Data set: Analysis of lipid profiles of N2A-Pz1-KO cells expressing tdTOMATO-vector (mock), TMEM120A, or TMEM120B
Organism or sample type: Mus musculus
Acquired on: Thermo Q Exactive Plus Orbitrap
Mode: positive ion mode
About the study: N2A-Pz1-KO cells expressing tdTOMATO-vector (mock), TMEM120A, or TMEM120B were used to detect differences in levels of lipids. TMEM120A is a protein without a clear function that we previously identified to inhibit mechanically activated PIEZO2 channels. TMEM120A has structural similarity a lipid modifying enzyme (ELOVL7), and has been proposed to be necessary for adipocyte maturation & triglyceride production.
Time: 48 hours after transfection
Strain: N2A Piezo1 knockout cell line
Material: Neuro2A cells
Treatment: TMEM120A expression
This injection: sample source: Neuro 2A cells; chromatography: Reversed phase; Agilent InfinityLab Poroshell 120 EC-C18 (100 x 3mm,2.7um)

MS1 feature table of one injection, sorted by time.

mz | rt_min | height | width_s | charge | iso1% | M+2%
487.375 | 12.62 | 1.7e5 | 10 | 1 | 41 | -
819.511 | 12.62 | 1.4e5 | 13 | 1 | 64 | -
867.576 | 12.62 | 9.6e4 | 10 | - | - | -
629.460 | 12.62 | 9.3e4 | 8 | - | - | -
782.589 | 12.62 | 9.1e4 | 11 | - | - | -
861.548 | 12.63 | 3.6e5 | 19 | - | - | -
383.330 | 12.63 | 3.5e5 | 11 | 1 | 27 | -
681.515 | 12.63 | 3.3e5 | 12 | - | - | -
716.521 | 12.63 | 2.8e5 | 23 | - | - | -
443.387 | 12.63 | 9.5e4 | 10 | - | - | -
461.398 | 12.64 | 4.0e5 | 11 | 1 | 30 | -
930.589 | 12.64 | 1.6e5 | 18 | - | - | -
397.367 | 12.64 | 9.3e4 | 21 | - | - | -
647.463 | 12.64 | 9.0e4 | 15 | - | - | -
738.563 | 12.65 | 5.2e5 | 13 | 1 | 47 | 14
431.178 | 12.65 | 5.2e5 | 11 | 1 | 27 | -
845.552 | 12.65 | 3.7e5 | 12 | - | - | -
669.445 | 12.65 | 1.0e5 | 11 | - | - | -
636.591 | 12.66 | 3.6e5 | 13 | 1 | 49 | -
556.557 | 12.66 | 2.3e5 | 18 | - | - | -
532.471 | 12.66 | 1.9e5 | 13 | - | - | -
704.566 | 12.66 | 1.4e5 | 3 | - | - | -
510.451 | 12.66 | 1.3e5 | 12 | - | - | -
558.554 | 12.66 | 9.9e4 | 8 | - | - | -
463.377 | 12.66 | 8.9e4 | 10 | - | - | -
601.518 | 12.67 | 6.2e5 | 17 | 1 | 43 | -
552.497 | 12.67 | 2.8e5 | 10 | 1 | 38 | -
665.494 | 12.67 | 2.1e5 | 15 | - | - | -
585.523 | 12.67 | 1.3e5 | 11 | 1 | 44 | -
656.461 | 12.67 | 9.9e4 | 9 | - | - | -
723.539 | 12.68 | 6.4e5 | 9 | - | - | -
433.330 | 12.68 | 5.2e5 | 20 | 1 | 33 | -
846.555 | 12.68 | 1.8e5 | 11 | - | - | -
423.361 | 12.68 | 1.7e5 | 11 | 1 | 32 | -
739.525 | 12.68 | 3.9e5 | 11 | - | - | -
557.561 | 12.68 | 9.5e4 | 30 | - | - | -
723.515 | 12.68 | 9.5e4 | 11 | - | - | -
699.926 | 12.68 | 9.3e4 | 7 | - | - | -
343.339 | 12.69 | 7.3e5 | 10 | - | - | -
810.526 | 12.69 | 5.5e5 | 31 | 1 | 66 | -
